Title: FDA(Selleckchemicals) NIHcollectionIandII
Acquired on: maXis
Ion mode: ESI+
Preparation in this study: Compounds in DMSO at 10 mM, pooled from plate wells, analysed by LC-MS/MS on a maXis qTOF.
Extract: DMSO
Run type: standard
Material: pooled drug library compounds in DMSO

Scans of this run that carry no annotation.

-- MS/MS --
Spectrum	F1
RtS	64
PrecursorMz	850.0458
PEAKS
(452.9689) 874
(501.0010) 729
(518.8619) 801
(543.9396) 801
(544.9706) 984
(563.9891) 729
(639.8411) 874
(675.9841) 1621
(737.9235) 729
(777.8434) 984
(808.0002) 10000
(808.9952) 2822
(810.0106) 929
(850.0448) 4426

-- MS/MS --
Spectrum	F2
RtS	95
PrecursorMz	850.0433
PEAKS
(112.1361) 825
(158.9586) 626
(244.0723) 641
(317.9354) 703
(369.1151) 657
(435.9124) 595
(543.9254) 641
(563.9570) 687
(564.9440) 672
(655.9716) 1053
(693.9752) 794
(807.9946) 10000
(808.9885) 1954
(850.0483) 4932

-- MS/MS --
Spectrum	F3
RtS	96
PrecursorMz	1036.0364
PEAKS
(115.0375) 1948
(205.0712) 343
(403.8691) 337
(526.5018) 531
(528.0009) 326
(943.9880) 10000
(944.9946) 2372
(945.9958) 737

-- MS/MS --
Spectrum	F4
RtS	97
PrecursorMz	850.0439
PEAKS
(235.9626) 931
(501.4507) 674
(523.9837) 754
(544.9556) 722
(564.9560) 803
(655.9766) 899
(675.9707) 1477
(788.0178) 658
(807.2988) 674
(807.9948) 10000
(809.0134) 2793
(810.0023) 947
(812.9243) 883
(850.0448) 4382

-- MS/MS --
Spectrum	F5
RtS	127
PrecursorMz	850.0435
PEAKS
(166.0243) 853
(488.3007) 888
(501.0008) 764
(563.9604) 728
(654.0563) 710
(656.0176) 906
(675.9831) 2061
(685.5696) 693
(771.7653) 764
(807.5989) 817
(807.9959) 10000
(808.9935) 1882
(810.0046) 977
(850.0452) 4014

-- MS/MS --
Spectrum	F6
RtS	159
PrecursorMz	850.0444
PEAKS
(153.0029) 638
(223.0761) 638
(391.8519) 752
(478.7726) 610
(543.9521) 695
(607.9754) 667
(655.9705) 752
(675.9808) 894
(694.0082) 610
(776.7720) 610
(807.9962) 10000
(808.9883) 964
(810.0153) 1262
(850.0469) 4810

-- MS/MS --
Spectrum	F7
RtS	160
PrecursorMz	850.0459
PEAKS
(256.2321) 764
(427.8383) 875
(432.9296) 764
(655.7014) 1099
(655.9679) 801
(676.9942) 819
(696.0214) 931
(730.9754) 894
(750.9727) 931
(803.7964) 782
(807.9951) 10000
(808.9946) 3743
(810.0092) 969
(850.0413) 4636

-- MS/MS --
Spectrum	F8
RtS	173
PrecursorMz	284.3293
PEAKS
(81.9759) 945
(105.0415) 945
(117.0943) 1288
(123.1187) 1026
(134.9563) 865
(143.9025) 925
(149.0210) 1046
(177.9886) 1167
(207.0970) 1006
(232.0957) 1026
(240.1545) 945
(251.0368) 966
(281.7728) 1026
(284.3301) 10000

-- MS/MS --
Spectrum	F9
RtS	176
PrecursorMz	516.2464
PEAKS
(128.1096) 578
(153.0841) 523
(177.0710) 709
(178.1639) 545
(199.1292) 556
(224.0816) 1188
(225.0813) 643
(260.1500) 632
(328.2480) 534
(367.1445) 883
(379.2523) 632
(435.2553) 578
(447.1670) 709
(516.2455) 10000

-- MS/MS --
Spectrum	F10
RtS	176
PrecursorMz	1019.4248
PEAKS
(128.1081) 920
(379.0702) 495
(430.3989) 526
(441.2636) 526
(447.1462) 768
(450.1252) 556
(452.1228) 617
(516.2482) 6089
(517.2482) 5034
(518.2563) 1274
(521.2050) 10000
(522.2075) 7300
(523.2078) 1912
(524.2232) 516

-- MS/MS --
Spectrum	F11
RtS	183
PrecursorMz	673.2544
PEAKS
(123.0613) 369
(185.1106) 331
(287.1349) 10000
(288.1381) 3792
(289.1437) 420
(387.1219) 344
(409.1093) 3218
(409.9760) 401
(410.1073) 1113
(411.1056) 630
(483.2820) 382
(488.1579) 579
(490.1557) 363
(510.1483) 363

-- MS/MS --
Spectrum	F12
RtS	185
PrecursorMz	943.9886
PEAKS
(185.1167) 391
(328.6861) 542
(329.1084) 515
(359.2812) 400
(449.3289) 444
(455.3145) 524
(518.3406) 497
(522.3951) 409
(537.4047) 400
(542.4226) 426
(551.4202) 409
(805.5358) 515
(941.1683) 648
(943.9921) 10000

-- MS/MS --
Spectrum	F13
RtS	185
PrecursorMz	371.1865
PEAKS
(113.0591) 685
(129.0567) 1127
(150.0457) 698
(177.0764) 685
(246.0915) 886
(254.0989) 739
(283.0863) 10000
(284.0929) 2214
(285.0984) 1087
(326.1297) 993
(327.1284) 1033
(368.4191) 966
(369.4337) 725
(371.1882) 2483

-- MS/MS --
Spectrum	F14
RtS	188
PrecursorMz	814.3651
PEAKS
(98.0586) 300
(237.0186) 350
(416.1572) 10000
(417.0468) 378
(417.1596) 4133
(418.1642) 1135
(419.1726) 384
(421.1974) 1235
(421.3386) 311
(468.9590) 323

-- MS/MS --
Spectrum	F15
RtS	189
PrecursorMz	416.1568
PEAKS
(148.0337) 211
(221.1420) 240
(230.1560) 228
(237.0155) 232
(243.1402) 253
(282.1056) 228
(326.1282) 1016
(327.1418) 303
(353.2625) 219
(357.0511) 211
(413.1456) 211
(413.2547) 299
(414.2818) 333
(416.1563) 10000

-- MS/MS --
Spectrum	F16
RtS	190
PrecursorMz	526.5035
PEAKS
(55.9170) 730
(133.0852) 1119
(141.1369) 1378
(260.1065) 1355
(261.1160) 1979
(277.2340) 624
(285.0128) 624
(289.1080) 10000
(290.1079) 1426
(307.1183) 1743
(308.1288) 742
(387.1146) 624
(406.1763) 636
(526.5015) 730

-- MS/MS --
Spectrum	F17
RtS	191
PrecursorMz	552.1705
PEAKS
(135.1158) 1229
(137.0569) 1056
(225.0841) 1267
(243.1433) 1113
(245.1336) 1132
(266.0989) 1901
(344.8030) 1113
(518.0049) 1132
(519.0201) 1113
(529.0119) 1152
(536.9890) 1075
(548.6050) 1190
(550.6506) 1344
(552.1740) 10000

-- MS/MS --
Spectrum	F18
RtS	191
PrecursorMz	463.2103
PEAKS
(148.0700) 237
(149.0306) 209
(191.9514) 204
(219.9064) 209
(248.0765) 348
(266.0995) 781
(266.1553) 258
(275.0939) 233
(276.0752) 290
(327.9753) 221
(393.1234) 286
(394.1458) 209
(415.1667) 213
(463.2112) 10000

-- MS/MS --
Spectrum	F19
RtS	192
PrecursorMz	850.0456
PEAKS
(162.9152) 399
(177.1080) 385
(248.0811) 364
(307.7858) 385
(335.8695) 385
(416.1584) 441
(429.1598) 371
(462.2133) 2766
(463.2109) 10000
(464.2127) 2290
(675.9809) 385
(808.0028) 2710
(809.0001) 847
(850.0522) 1135

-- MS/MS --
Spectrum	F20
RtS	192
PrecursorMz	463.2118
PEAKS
(149.0258) 149
(208.0853) 178
(248.0789) 405
(265.2502) 152
(266.0957) 276
(295.2750) 164
(319.0721) 152
(319.1289) 161
(380.7654) 158
(393.1278) 158
(406.1909) 181
(407.2050) 256
(407.2601) 158
(463.2120) 10000

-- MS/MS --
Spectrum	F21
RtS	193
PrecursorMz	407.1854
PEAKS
(95.8869) 182
(226.0967) 235
(248.0766) 327
(252.0975) 179
(266.0958) 238
(275.0933) 346
(276.0816) 244
(277.0816) 185
(293.0991) 235
(388.1743) 855
(389.1737) 4397
(390.1795) 858
(391.1803) 303
(407.1846) 10000

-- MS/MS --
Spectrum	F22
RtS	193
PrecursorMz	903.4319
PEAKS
(462.2148) 2739
(463.2115) 10000
(464.2132) 3066
(465.2108) 558

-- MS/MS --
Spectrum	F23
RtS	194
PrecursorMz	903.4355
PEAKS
(462.2139) 3293
(463.2126) 10000
(464.2144) 2805
(465.2188) 369

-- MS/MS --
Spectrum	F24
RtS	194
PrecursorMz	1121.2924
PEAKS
(152.9241) 475
(254.0100) 602
(395.9524) 591
(407.1842) 614
(420.0356) 556
(464.2085) 498
(527.5939) 522
(592.1139) 10000
(593.1146) 3257
(594.1079) 3801
(595.1139) 1240
(677.5362) 522
(715.2241) 498
(990.6952) 649

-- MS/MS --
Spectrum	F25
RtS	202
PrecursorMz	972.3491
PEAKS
(277.9207) 347
(343.7583) 378
(366.1920) 332
(393.1852) 347
(469.3365) 355
(502.0888) 423
(502.1757) 10000
(502.9276) 355
(503.1773) 4475
(503.2446) 309
(504.1828) 1064
(525.1696) 415
(831.6399) 324
(935.3708) 324

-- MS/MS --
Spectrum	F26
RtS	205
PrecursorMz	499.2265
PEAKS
(281.0923) 302
(282.0961) 331
(297.1223) 3242
(307.0681) 436
(307.1070) 1097
(323.1024) 10000
(324.1060) 1770
(347.1348) 834
(349.1123) 396
(375.0849) 431
(391.1270) 3306
(392.1295) 527

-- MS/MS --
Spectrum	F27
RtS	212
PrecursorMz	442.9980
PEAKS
(108.0223) 514
(158.9611) 361
(188.1448) 1244
(209.0809) 393
(222.8798) 345
(299.8758) 401
(351.2639) 385
(352.0402) 393
(353.0941) 369
(353.1577) 433
(359.9339) 425
(410.9597) 409
(438.6622) 369
(442.9972) 10000

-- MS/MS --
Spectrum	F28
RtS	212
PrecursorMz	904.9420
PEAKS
(199.1179) 551
(444.9898) 767
(474.8824) 460
(482.9395) 10000
(483.9436) 1615
(484.0046) 497
(484.9358) 7969
(485.9398) 2067
(486.9349) 4170
(487.9491) 767
(488.9298) 822
(500.9604) 478
(902.2305) 460
(904.9492) 551

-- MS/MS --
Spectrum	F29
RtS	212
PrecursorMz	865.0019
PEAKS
(442.9982) 10000
(444.0014) 2615
(444.9962) 6387
(445.9975) 1672
(446.9929) 1034
(447.9934) 473

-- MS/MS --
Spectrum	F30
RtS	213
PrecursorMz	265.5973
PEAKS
(131.0540) 5731
(134.8776) 5393
(139.0738) 6180
(156.0584) 6070
(177.0093) 4945
(184.0862) 5393
(212.0557) 6180
(229.1967) 5169
(232.1339) 6629
(237.0921) 5055
(242.0866) 6518
(258.8257) 5618
(262.0764) 5055
(263.1256) 10000
